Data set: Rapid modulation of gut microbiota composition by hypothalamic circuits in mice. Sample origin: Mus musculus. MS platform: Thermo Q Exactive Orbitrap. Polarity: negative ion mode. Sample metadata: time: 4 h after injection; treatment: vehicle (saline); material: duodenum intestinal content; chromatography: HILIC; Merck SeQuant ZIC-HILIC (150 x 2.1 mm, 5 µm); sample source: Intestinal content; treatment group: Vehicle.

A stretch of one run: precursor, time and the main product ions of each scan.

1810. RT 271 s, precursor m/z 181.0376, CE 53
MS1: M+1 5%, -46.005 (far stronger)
59.0584 [5.4]
65.0146 [41.7]
66.0101 [20.6]
75.8965 [5.8]
91.9927 [23.3]
92.0262 [100.0]
104.0111 [6.0]
135.0324 [61.6]

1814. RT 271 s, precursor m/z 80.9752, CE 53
56.7732 [74.6]
58.6067 [79.4]
60.1206 [92.2]
67.1168 [90.5]
74.4992 [100.0]

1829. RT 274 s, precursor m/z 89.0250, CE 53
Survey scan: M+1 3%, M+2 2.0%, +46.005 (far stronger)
60.0790 [1.6]
70.7726 [1.8]
71.0140 [2.7]
89.0252 [100.0]

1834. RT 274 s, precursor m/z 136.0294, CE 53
63.9858 [3.2]
65.0145 [32.3]
66.0100 [10.8]
66.0179 [39.1]
67.0069 [6.9]
67.0132 [6.9]
80.9657 [3.3]
91.9896 [11.2]
92.0263 [37.1]
93.0235 [28.1]
93.0298 [100.0]

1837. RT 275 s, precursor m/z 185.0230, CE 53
56.0560 [39.2]
62.0170 [35.6]
68.9960 [83.4]
91.9913 [100.0]
126.0010 [41.2]
165.9953 [41.5]

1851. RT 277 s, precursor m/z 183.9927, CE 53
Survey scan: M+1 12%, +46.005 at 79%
68.9958 [100.0]
69.9992 [43.5]
91.9915 [7.8]
112.9875 [5.9]
113.9902 [14.2]
123.9312 [4.7]
132.9988 [4.3]

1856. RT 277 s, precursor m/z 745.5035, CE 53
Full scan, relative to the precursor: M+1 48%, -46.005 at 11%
63.0230 [3.2]
78.9594 [100.0]
83.0106 [3.6]
91.9908 [26.0]
104.0773 [3.6]
152.9977 [5.7]
176.9189 [4.2]
255.2323 [10.4]
265.7012 [4.4]
279.2329 [16.7]
325.9954 [3.9]
329.7983 [4.0]
424.4352 [4.4]
745.5076 [27.4]

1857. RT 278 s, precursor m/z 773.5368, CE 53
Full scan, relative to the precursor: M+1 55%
59.0331 [4.5]
78.9595 [100.0]
91.9903 [9.5]
95.9789 [6.0]
152.9972 [5.6]
174.8459 [5.8]
279.2323 [12.5]
340.1660 [6.1]
532.8031 [5.4]
539.9767 [5.7]
773.5419 [33.2]

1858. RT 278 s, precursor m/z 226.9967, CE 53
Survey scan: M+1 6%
50.7367 [49.6]
77.4761 [59.5]
78.3785 [57.6]
82.8195 [57.4]
91.9901 [100.0]
122.6394 [62.7]
128.2058 [58.2]

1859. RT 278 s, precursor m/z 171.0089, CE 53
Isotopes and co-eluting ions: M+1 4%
52.9845 [26.1]
91.9313 [26.1]
91.9923 [36.3]
92.0266 [100.0]
135.0328 [83.7]

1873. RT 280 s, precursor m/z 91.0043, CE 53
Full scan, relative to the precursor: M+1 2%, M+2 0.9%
62.6008 [88.7]
74.0173 [100.0]
75.1568 [90.9]

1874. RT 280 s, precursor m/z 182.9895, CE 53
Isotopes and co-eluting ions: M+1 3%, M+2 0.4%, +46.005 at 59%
68.9958 [100.0]
112.9871 [23.2]

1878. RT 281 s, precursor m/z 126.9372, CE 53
82.9465 [100.0]
91.9913 [37.2]
122.9918 [16.4]

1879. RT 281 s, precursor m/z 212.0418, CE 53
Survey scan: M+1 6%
52.2510 [2.7]
61.2219 [2.5]
61.9884 [100.0]
62.1360 [3.3]
69.2127 [2.5]
91.9929 [4.5]
98.9375 [3.5]
140.2254 [3.1]
175.6571 [3.0]

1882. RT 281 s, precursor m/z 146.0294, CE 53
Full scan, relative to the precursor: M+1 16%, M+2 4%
50.8969 [53.9]
63.0330 [71.9]
85.0302 [100.0]
91.9903 [99.9]
129.0211 [93.8]

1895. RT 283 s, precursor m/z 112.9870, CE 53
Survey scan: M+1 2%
68.9958 [100.0]
91.9916 [2.9]
112.9868 [3.5]

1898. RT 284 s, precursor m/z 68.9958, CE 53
57.7835 [100.0]

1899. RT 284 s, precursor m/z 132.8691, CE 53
61.9370 [7.1]
68.9958 [100.0]
91.9902 [39.3]
112.9874 [9.9]
132.8693 [96.7]

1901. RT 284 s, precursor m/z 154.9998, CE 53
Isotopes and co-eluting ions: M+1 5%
54.6774 [30.1]
55.0187 [100.0]
68.7821 [26.5]
87.6601 [32.6]
91.9930 [64.2]
139.9504 [33.5]

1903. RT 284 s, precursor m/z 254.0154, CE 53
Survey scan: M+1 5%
51.1953 [6.9]
59.1967 [8.1]
61.9884 [100.0]
175.4141 [8.2]
186.5798 [8.6]

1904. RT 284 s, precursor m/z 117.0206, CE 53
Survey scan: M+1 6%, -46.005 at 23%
54.3261 [96.7]
70.3981 [93.0]
87.3130 [88.4]
110.7678 [100.0]

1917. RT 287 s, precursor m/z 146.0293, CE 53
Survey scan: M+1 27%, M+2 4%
56.0556 [71.1]
58.9959 [100.0]
59.7276 [78.3]
61.5015 [76.5]
65.1602 [90.3]
65.7356 [75.1]
120.9447 [81.2]
143.2859 [89.3]

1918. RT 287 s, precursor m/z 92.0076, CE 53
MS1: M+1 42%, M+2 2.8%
52.9519 [71.7]
56.7592 [100.0]
63.3250 [72.4]
81.7610 [76.4]
83.7249 [78.7]
88.5989 [88.4]

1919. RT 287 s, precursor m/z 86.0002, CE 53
55.2767 [4.6]
86.0002 [100.0]

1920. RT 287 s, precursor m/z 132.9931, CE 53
68.9958 [100.0]
71.0141 [9.1]
112.9869 [9.6]
115.0051 [9.3]

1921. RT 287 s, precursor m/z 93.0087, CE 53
61.9558 [20.7]
63.0266 [21.8]
65.0146 [74.7]
65.9986 [23.2]
93.0102 [100.0]

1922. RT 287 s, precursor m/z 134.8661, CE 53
65.0146 [43.0]
66.0099 [19.7]
89.0253 [3.3]
91.9907 [6.3]
92.0263 [100.0]
106.0299 [2.8]
112.9864 [2.4]
133.0168 [4.6]
134.8670 [28.1]

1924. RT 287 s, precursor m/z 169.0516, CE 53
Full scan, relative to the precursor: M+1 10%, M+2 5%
62.2204 [68.5]
63.8227 [61.8]
87.2991 [85.1]
91.9903 [100.0]
108.7393 [69.6]
151.1907 [76.8]

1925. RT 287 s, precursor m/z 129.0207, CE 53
52.2107 [22.5]
55.6560 [19.0]
58.7496 [18.5]
75.2704 [22.4]
76.3024 [23.2]
84.9438 [100.0]

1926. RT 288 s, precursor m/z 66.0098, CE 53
60.4603 [1.5]
62.9049 [1.4]
66.0098 [100.0]

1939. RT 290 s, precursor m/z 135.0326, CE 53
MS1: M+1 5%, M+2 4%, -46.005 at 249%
65.0145 [51.8]
66.0099 [20.8]
89.0253 [8.1]
92.0263 [100.0]
99.9274 [3.5]
106.0300 [3.7]
130.0781 [3.3]
135.0328 [75.3]

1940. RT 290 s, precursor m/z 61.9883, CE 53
61.9883 [100.0]

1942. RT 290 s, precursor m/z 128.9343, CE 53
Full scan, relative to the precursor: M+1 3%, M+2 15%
68.9208 [9.0]
76.0228 [10.3]
80.0375 [10.4]
84.9391 [17.1]
84.9436 [100.0]
91.9908 [10.6]

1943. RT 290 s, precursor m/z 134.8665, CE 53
65.0145 [40.8]
66.0098 [15.8]
89.0253 [7.9]
91.9928 [17.1]
92.0263 [100.0]
106.0299 [4.6]
134.8669 [54.6]

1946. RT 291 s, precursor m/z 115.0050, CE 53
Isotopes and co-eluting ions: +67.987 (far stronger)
55.7152 [59.1]
56.9664 [60.7]
60.7663 [67.5]
61.2395 [67.8]
64.2368 [75.1]
67.1030 [70.3]
91.2654 [73.4]
91.9900 [100.0]
100.3619 [75.7]
103.8307 [69.7]
105.5213 [83.2]

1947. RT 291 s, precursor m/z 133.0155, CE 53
68.9958 [100.0]
71.0139 [15.6]
91.9895 [14.5]
112.9868 [11.1]

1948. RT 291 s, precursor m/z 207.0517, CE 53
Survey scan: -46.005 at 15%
51.9105 [70.9]
71.0260 [80.2]
91.9922 [100.0]
122.8663 [92.1]

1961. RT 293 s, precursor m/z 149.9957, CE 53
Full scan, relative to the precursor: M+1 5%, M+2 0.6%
58.0186 [29.7]
72.0153 [25.0]
91.9913 [40.0]
99.9162 [28.9]
106.0053 [64.1]
136.8539 [32.8]
149.9954 [100.0]

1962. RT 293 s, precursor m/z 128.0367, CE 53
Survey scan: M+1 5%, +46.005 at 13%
50.0396 [11.1]
51.4320 [9.7]
59.7279 [10.3]
65.0679 [11.3]
66.2411 [12.2]
78.3573 [10.7]
115.3021 [12.0]
128.0366 [100.0]

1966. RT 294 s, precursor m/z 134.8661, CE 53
65.0147 [43.0]
66.0098 [12.8]
89.0250 [5.8]
91.9924 [20.7]
92.0262 [100.0]
134.8670 [79.0]

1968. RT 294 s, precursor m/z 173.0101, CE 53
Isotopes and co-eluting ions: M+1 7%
87.0099 [100.0]
91.9926 [77.2]
110.0734 [74.4]
128.9038 [79.4]
135.1398 [65.2]

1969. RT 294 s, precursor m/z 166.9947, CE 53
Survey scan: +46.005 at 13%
68.9959 [100.0]
91.9904 [56.7]
131.9764 [26.6]
134.9285 [22.9]

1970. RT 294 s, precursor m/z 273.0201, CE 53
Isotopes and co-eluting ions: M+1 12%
51.0253 [19.7]
68.9354 [18.3]
68.9959 [100.0]
83.0490 [20.4]
91.9927 [48.3]
92.0351 [30.5]

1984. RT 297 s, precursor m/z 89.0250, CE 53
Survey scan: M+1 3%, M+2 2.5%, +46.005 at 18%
51.6674 [1.4]
54.3042 [1.3]
54.3357 [1.2]
56.3507 [1.4]
60.1947 [1.7]
60.4789 [1.3]
70.5609 [1.6]
71.0140 [2.3]
81.5222 [1.4]
87.0095 [2.4]
89.0251 [100.0]

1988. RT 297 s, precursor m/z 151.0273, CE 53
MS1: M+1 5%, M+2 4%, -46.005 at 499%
65.9987 [23.5]
77.9165 [7.2]
78.9368 [9.3]
91.9886 [11.9]
91.9936 [11.9]
108.0217 [78.5]
151.0275 [100.0]

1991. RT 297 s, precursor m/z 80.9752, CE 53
57.4386 [100.0]
65.6205 [83.8]
67.4582 [84.9]

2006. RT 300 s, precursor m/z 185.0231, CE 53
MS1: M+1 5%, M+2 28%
68.9958 [100.0]
73.9113 [18.6]
91.9903 [34.2]
122.1219 [18.8]
124.9664 [17.9]
135.8566 [19.1]
137.8410 [19.1]
182.8212 [20.7]

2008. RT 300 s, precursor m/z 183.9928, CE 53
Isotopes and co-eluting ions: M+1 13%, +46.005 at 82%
68.9959 [100.0]
69.9993 [51.2]
91.9908 [13.7]
112.9873 [11.4]
113.8929 [5.0]
113.9904 [16.6]

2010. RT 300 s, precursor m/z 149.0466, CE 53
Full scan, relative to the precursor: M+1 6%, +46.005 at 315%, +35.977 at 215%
59.0138 [100.0]
71.0143 [49.5]
85.9215 [41.8]
91.9893 [90.2]
134.8396 [44.8]

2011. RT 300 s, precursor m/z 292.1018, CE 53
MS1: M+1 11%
91.9896 [100.0]
91.9946 [95.8]
125.9551 [54.6]
147.0575 [53.8]
252.2706 [58.9]

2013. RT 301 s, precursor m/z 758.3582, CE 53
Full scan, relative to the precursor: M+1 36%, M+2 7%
79.9578 [100.0]
80.9656 [11.9]
91.9922 [4.3]
106.9823 [8.4]
124.0088 [4.2]
491.8402 [2.0]
514.2852 [55.7]
